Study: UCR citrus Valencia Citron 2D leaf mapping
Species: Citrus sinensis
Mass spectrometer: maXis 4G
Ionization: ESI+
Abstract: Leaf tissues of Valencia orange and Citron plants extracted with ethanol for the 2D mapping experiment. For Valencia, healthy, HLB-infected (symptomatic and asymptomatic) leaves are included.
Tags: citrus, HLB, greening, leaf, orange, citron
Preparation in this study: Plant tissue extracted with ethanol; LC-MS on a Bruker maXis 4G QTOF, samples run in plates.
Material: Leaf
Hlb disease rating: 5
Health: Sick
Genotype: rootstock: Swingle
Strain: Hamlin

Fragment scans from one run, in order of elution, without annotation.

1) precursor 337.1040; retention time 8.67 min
pk 207.065 60
pk 235.032 97
pk 237.086 71
pk 239.932 74
pk 240.900 71
pk 256.829 63
pk 270.857 100
pk 290.890 60
pk 290.926 74
pk 326.878 83

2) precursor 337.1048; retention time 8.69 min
pk 178.892 15
pk 208.979 15
pk 228.871 13
pk 229.118 25
pk 231.092 13
pk 233.929 13
pk 267.915 14
pk 316.122 13
pk 316.394 14
pk 337.103 100

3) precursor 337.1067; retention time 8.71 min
pk 97.104 8
pk 290.916 11
pk 296.897 12
pk 308.905 11
pk 314.893 12
pk 314.951 8
pk 318.129 10
pk 319.295 12
pk 335.185 8
pk 337.108 100

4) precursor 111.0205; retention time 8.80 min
pk 87.004 38
pk 88.004 32
pk 90.945 19
pk 95.942 21
pk 96.009 100
pk 99.069 10
pk 107.012 26
pk 109.019 24
pk 111.022 31

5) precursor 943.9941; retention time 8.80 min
pk 211.061 12
pk 468.085 12
pk 545.240 16
pk 602.751 11
pk 619.729 11
pk 654.727 13
pk 720.726 10
pk 900.323 11
pk 926.568 13
pk 943.995 100

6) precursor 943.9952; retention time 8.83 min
pk 138.090 10
pk 166.078 12
pk 175.148 13
pk 369.295 14
pk 641.721 11
pk 651.715 14
pk 672.698 13
pk 692.712 11
pk 852.476 12
pk 943.994 100

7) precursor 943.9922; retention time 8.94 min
pk 371.996 13
pk 497.505 15
pk 557.279 10
pk 579.616 11
pk 642.387 20
pk 661.750 11
pk 669.209 11
pk 775.163 11
pk 778.164 11
pk 943.988 100

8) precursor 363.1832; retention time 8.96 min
pk 160.985 10
pk 203.141 16
pk 301.221 9
pk 303.188 9
pk 317.182 63
pk 318.925 11
pk 335.191 100
pk 336.192 25
pk 337.185 14
pk 358.206 10

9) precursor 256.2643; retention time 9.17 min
pk 116.003 27
pk 173.064 26
pk 186.183 31
pk 189.053 23
pk 221.893 25
pk 243.197 30
pk 244.075 28
pk 244.146 23
pk 252.949 98
pk 256.268 100

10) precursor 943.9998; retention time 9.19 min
pk 324.904 49
pk 530.184 49
pk 559.237 57
pk 572.804 62
pk 589.454 100
pk 636.732 91
pk 691.704 59
pk 820.779 68
pk 824.142 60
pk 838.573 51

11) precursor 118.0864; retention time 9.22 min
pk 108.041 6
pk 118.087 100

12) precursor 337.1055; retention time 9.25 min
pk 149.009 12
pk 151.085 11
pk 187.039 13
pk 291.945 11
pk 295.888 16
pk 303.973 18
pk 311.880 14
pk 313.923 18
pk 335.208 21
pk 337.106 100

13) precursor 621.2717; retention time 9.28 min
pk 406.367 6
pk 457.159 6
pk 475.215 7
pk 516.801 6
pk 519.244 6
pk 521.250 7
pk 547.235 13
pk 549.244 6
pk 596.965 6
pk 621.266 100

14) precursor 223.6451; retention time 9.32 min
pk 83.085 17
pk 131.004 21
pk 149.015 42
pk 167.020 35
pk 176.980 12
pk 182.971 13
pk 183.112 14
pk 191.240 15
pk 199.999 12
pk 212.136 100

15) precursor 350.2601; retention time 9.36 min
pk 85.102 8
pk 131.000 7
pk 239.238 27
pk 313.202 15
pk 313.274 33
pk 314.281 11
pk 315.270 8
pk 331.221 23
pk 331.283 20
pk 350.257 100

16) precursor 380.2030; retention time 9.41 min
pk 202.152 8
pk 209.118 10
pk 268.159 8
pk 281.111 17
pk 281.187 7
pk 299.118 33
pk 308.907 11
pk 313.137 9
pk 335.245 8
pk 380.204 100

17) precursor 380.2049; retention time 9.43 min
pk 122.111 12
pk 215.109 14
pk 281.099 25
pk 291.087 16
pk 299.115 54
pk 313.140 16
pk 319.905 14
pk 337.891 11
pk 368.882 13
pk 380.206 100

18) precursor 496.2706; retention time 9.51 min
pk 313.155 13
pk 335.172 15
pk 335.258 19
pk 351.179 13
pk 391.350 11
pk 434.855 16
pk 454.243 14
pk 476.346 10
pk 487.271 100
pk 487.770 27

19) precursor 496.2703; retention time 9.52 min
pk 333.174 30
pk 349.164 18
pk 470.703 15
pk 479.392 14
pk 487.260 100
pk 487.767 60
pk 488.264 20
pk 489.235 13
pk 494.341 12
pk 496.268 34

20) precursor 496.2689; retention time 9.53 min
pk 317.178 17
pk 318.868 12
pk 329.886 14
pk 333.175 17
pk 335.184 13
pk 336.201 12
pk 479.384 13
pk 487.269 100
pk 487.763 14
pk 488.283 14

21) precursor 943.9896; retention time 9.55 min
pk 277.188 10
pk 396.763 11
pk 487.042 12
pk 573.265 12
pk 679.676 11
pk 746.031 9
pk 768.608 11
pk 784.982 9
pk 849.515 11
pk 943.998 100

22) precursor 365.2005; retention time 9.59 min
pk 173.965 8
pk 181.123 7
pk 203.067 10
pk 294.211 8
pk 317.058 8
pk 319.199 8
pk 337.203 100
pk 338.208 10
pk 355.213 13
pk 356.258 8

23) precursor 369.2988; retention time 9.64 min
pk 101.071 11
pk 202.954 12
pk 229.069 12
pk 239.199 16
pk 300.884 16
pk 327.166 19
pk 334.871 17
pk 340.949 17
pk 345.894 12
pk 369.301 100

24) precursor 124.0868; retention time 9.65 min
pk 84.043 8
pk 124.087 100

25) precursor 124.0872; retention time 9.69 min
pk 84.960 14
pk 124.087 100

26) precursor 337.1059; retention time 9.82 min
pk 103.973 9
pk 139.082 10
pk 159.082 11
pk 166.058 9
pk 295.075 11
pk 296.883 8
pk 302.916 14
pk 316.394 10
pk 335.177 10
pk 337.109 100

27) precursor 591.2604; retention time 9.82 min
pk 446.233 4
pk 473.229 8
pk 475.250 4
pk 487.246 15
pk 488.250 5
pk 531.240 8
pk 532.239 11
pk 533.261 6
pk 589.245 4
pk 591.263 100

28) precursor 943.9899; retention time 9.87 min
pk 229.141 14
pk 275.186 16
pk 601.445 16
pk 658.683 17
pk 695.656 15
pk 741.152 14
pk 753.828 15
pk 825.400 15
pk 896.537 14
pk 943.992 100

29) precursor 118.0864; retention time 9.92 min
pk 116.969 26
pk 117.942 6
pk 117.960 4
pk 118.060 14
pk 118.086 100

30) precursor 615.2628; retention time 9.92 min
pk 539.241 100
pk 540.245 42
pk 571.201 10
pk 572.203 8
pk 583.231 10
pk 593.276 47
pk 594.279 19
pk 595.273 6
pk 599.208 7
pk 615.257 59
